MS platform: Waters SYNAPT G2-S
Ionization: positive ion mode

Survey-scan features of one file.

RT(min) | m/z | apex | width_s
0.79 | 112.050 | 3.8e3 | 20
0.79 | 114.054 | 3.7e3 | 17
0.79 | 114.090 | 3.5e3 | 16
0.79 | 156.076 | 3.3e3 | 24
0.79 | 200.127 | 2.8e3 | 17
0.87 | 215.015 | 1.2e5 | 20
0.87 | 211.069 | 1.4e4 | 17
0.87 | 167.055 | 7.2e3 | 13
0.87 | 290.133 | 6.1e3 | 13
0.87 | 230.988 | 4.0e3 | 17
0.87 | 165.065 | 3.1e3 | 13
0.93 | 236.996 | 1.6e4 | 20
0.93 | 393.979 | 1.2e4 | 17
0.93 | 423.004 | 9.0e3 | 17
0.93 | 201.954 | 7.5e3 | 21
1.01 | 367.147 | 2.9e4 | 20
1.01 | 139.002 | 9.8e3 | 16
1.01 | 247.106 | 2.9e3 | 20
1.01 | 389.128 | 2.7e3 | 20
1.07 | 160.107 | 2.8e4 | 16
1.07 | 146.080 | 1.4e4 | 16
1.07 | 136.075 | 1.2e4 | 16
1.07 | 344.056 | 1.2e4 | 16
1.07 | 199.106 | 5.2e3 | 28
1.07 | 101.059 | 2.7e3 | 16
1.07 | 180.101 | 2.7e3 | 16
1.15 | 262.036 | 1.2e4 | 12
1.15 | 216.031 | 1.1e4 | 12
1.15 | 231.082 | 9.0e3 | 20
1.15 | 247.127 | 8.7e3 | 20
1.15 | 284.017 | 6.9e3 | 28
1.15 | 122.096 | 6.2e3 | 15
1.15 | 204.133 | 5.2e3 | 15
1.15 | 306.000 | 4.0e3 | 23
1.15 | 204.062 | 3.7e3 | 12
1.15 | 325.050 | 3.3e3 | 25
1.15 | 181.096 | 3.0e3 | 25
1.15 | 127.038 | 2.9e3 | 20
1.20 | 290.157 | 7.1e3 | 23
1.20 | 367.060 | 3.9e3 | 20
1.20 | 194.116 | 2.3e3 | 20
1.26 | 241.153 | 3.2e4 | 33
1.26 | 136.061 | 3.2e3 | 20
1.26 | 300.105 | 3.1e3 | 15
1.26 | 245.159 | 2.8e3 | 15
1.26 | 268.101 | 2.5e3 | 15
1.34 | 136.039 | 1.7e4 | 16
1.34 | 326.084 | 1.4e4 | 20
1.34 | 137.045 | 7.4e3 | 20
1.34 | 150.054 | 3.3e3 | 16
1.40 | 153.065 | 1.4e5 | 16
1.40 | 174.123 | 1.0e5 | 23
1.40 | 144.065 | 1.5e4 | 16
1.40 | 173.077 | 1.2e4 | 16
1.40 | 218.080 | 6.0e3 | 16
1.40 | 110.060 | 4.7e3 | 16
1.40 | 330.057 | 4.5e3 | 16
1.40 | 149.022 | 3.7e3 | 16
1.40 | 190.016 | 2.9e3 | 20
1.40 | 104.070 | 2.3e3 | 16
1.48 | 276.142 | 3.6e4 | 16
1.48 | 182.066 | 1.4e4 | 16
1.48 | 239.098 | 1.0e4 | 16
1.48 | 343.061 | 8.1e3 | 16
1.48 | 182.078 | 7.8e3 | 16
1.48 | 168.062 | 7.1e3 | 16
1.48 | 166.049 | 6.4e3 | 16
1.48 | 184.059 | 4.0e3 | 20
1.48 | 186.055 | 3.2e3 | 16
1.48 | 233.111 | 2.5e3 | 23
1.53 | 203.080 | 1.4e4 | 16
1.53 | 218.137 | 1.3e4 | 16
1.53 | 407.112 | 1.3e4 | 13
1.53 | 257.111 | 1.0e4 | 20
1.53 | 221.091 | 8.6e3 | 16
1.53 | 175.085 | 6.4e3 | 16
1.53 | 157.075 | 3.4e3 | 28
1.53 | 158.059 | 2.9e3 | 16
1.53 | 251.134 | 2.6e3 | 25
1.61 | 260.147 | 1.7e4 | 12
1.61 | 125.022 | 7.5e3 | 20
1.61 | 139.050 | 6.3e3 | 12
1.67 | 262.163 | 1.4e5 | 17
1.67 | 150.090 | 1.1e4 | 17
1.67 | 145.049 | 5.0e3 | 15
1.67 | 334.109 | 4.3e3 | 20
1.67 | 311.070 | 2.9e3 | 37
1.67 | 226.068 | 2.6e3 | 29
1.73 | 346.219 | 2.4e4 | 12
1.73 | 227.101 | 1.2e4 | 15
1.73 | 165.065 | 7.1e3 | 15
1.73 | 181.048 | 5.5e3 | 15
1.73 | 150.054 | 4.8e3 | 36
1.73 | 209.090 | 4.3e3 | 15
1.73 | 334.182 | 4.3e3 | 15
1.73 | 226.117 | 4.0e3 | 15
1.73 | 180.101 | 3.6e3 | 40
1.73 | 210.074 | 3.3e3 | 36
1.73 | 272.122 | 3.0e3 | 12
1.73 | 223.104 | 2.7e3 | 12
1.73 | 149.022 | 2.6e3 | 12
1.81 | 120.080 | 2.1e5 | 17
1.81 | 180.087 | 8.0e4 | 20
1.81 | 154.049 | 7.1e4 | 12
1.81 | 256.116 | 5.9e4 | 17
1.81 | 166.085 | 2.9e4 | 17
1.81 | 137.045 | 2.4e4 | 17
1.81 | 103.054 | 2.3e4 | 25
1.81 | 401.138 | 1.3e4 | 13
1.81 | 307.122 | 1.2e4 | 24
1.81 | 377.138 | 1.0e4 | 12
1.81 | 288.120 | 8.3e3 | 15
1.81 | 366.173 | 7.7e3 | 25
1.81 | 169.096 | 7.2e3 | 32
1.81 | 164.106 | 5.9e3 | 17
1.81 | 316.094 | 5.6e3 | 15
1.81 | 273.057 | 5.1e3 | 33
1.81 | 197.042 | 4.2e3 | 12
1.81 | 213.073 | 3.5e3 | 20
1.81 | 182.116 | 3.0e3 | 24
1.81 | 178.085 | 2.8e3 | 32
1.87 | 302.157 | 2.0e5 | 13
1.87 | 148.111 | 5.3e4 | 13
1.87 | 231.082 | 1.9e4 | 17
1.87 | 279.131 | 1.4e4 | 22
1.87 | 184.096 | 1.1e4 | 17
1.87 | 174.090 | 1.0e4 | 17
1.87 | 192.101 | 1.0e4 | 20
1.87 | 237.121 | 1.0e4 | 25
1.87 | 171.062 | 9.7e3 | 17
1.87 | 223.094 | 9.3e3 | 12
1.87 | 197.065 | 8.7e3 | 17
1.87 | 240.120 | 7.5e3 | 17
1.87 | 129.054 | 7.2e3 | 25
1.87 | 217.103 | 6.9e3 | 20
1.87 | 207.110 | 6.8e3 | 12
1.87 | 219.111 | 6.7e3 | 17
1.87 | 188.033 | 6.3e3 | 32
1.87 | 126.090 | 6.2e3 | 17
1.87 | 269.147 | 5.5e3 | 29
1.87 | 238.105 | 5.3e3 | 22
1.87 | 183.075 | 5.2e3 | 17
1.87 | 194.116 | 5.0e3 | 20
1.87 | 213.122 | 4.6e3 | 22
1.87 | 222.073 | 4.6e3 | 17
1.87 | 206.116 | 4.3e3 | 22
1.87 | 208.095 | 4.1e3 | 29
1.87 | 254.100 | 3.9e3 | 29
1.87 | 107.048 | 3.7e3 | 17
1.87 | 218.079 | 3.6e3 | 25
1.87 | 299.108 | 3.6e3 | 22
1.87 | 369.077 | 3.5e3 | 17
1.87 | 160.074 | 2.8e3 | 33
1.87 | 286.070 | 2.6e3 | 20
1.87 | 234.075 | 2.5e3 | 37
1.87 | 224.089 | 2.5e3 | 44
1.87 | 138.090 | 2.4e3 | 37
1.95 | 188.069 | 1.9e5 | 13
1.95 | 247.127 | 1.6e5 | 17
1.95 | 275.108 | 1.2e5 | 29
1.95 | 121.028 | 9.7e4 | 22
1.95 | 146.059 | 8.6e4 | 13
1.95 | 201.122 | 8.2e4 | 17
1.95 | 399.122 | 2.7e4 | 17
1.95 | 118.064 | 2.6e4 | 17
1.95 | 195.111 | 2.2e4 | 25
1.95 | 205.096 | 2.1e4 | 17
1.95 | 132.044 | 2.1e4 | 20
1.95 | 134.059 | 1.6e4 | 13
1.95 | 302.194 | 1.6e4 | 17
1.95 | 229.116 | 1.2e4 | 17
1.95 | 269.109 | 1.0e4 | 25
1.95 | 283.125 | 8.9e3 | 25
1.95 | 255.132 | 8.1e3 | 12
1.95 | 139.038 | 7.6e3 | 22
1.95 | 326.130 | 7.4e3 | 12
1.95 | 197.091 | 7.4e3 | 17
1.95 | 130.049 | 7.3e3 | 22
1.95 | 255.082 | 6.9e3 | 32
1.95 | 111.043 | 6.7e3 | 17
1.95 | 116.070 | 6.3e3 | 44
1.95 | 176.069 | 6.2e3 | 17
1.95 | 344.204 | 6.2e3 | 17
1.95 | 199.020 | 6.1e3 | 32
1.95 | 159.090 | 5.8e3 | 36
1.95 | 277.114 | 5.8e3 | 25
1.95 | 132.080 | 5.1e3 | 25
1.95 | 224.127 | 4.7e3 | 20
1.95 | 209.127 | 4.4e3 | 17
1.95 | 183.112 | 4.3e3 | 22
1.95 | 142.064 | 4.3e3 | 20
1.95 | 198.111 | 4.0e3 | 20
1.95 | 167.069 | 3.8e3 | 54
1.95 | 168.101 | 3.6e3 | 25
1.95 | 117.056 | 3.5e3 | 20
1.95 | 211.107 | 3.3e3 | 29
1.95 | 196.095 | 3.1e3 | 32
1.95 | 178.121 | 3.0e3 | 32
1.95 | 165.090 | 2.7e3 | 57
1.95 | 191.080 | 2.7e3 | 25
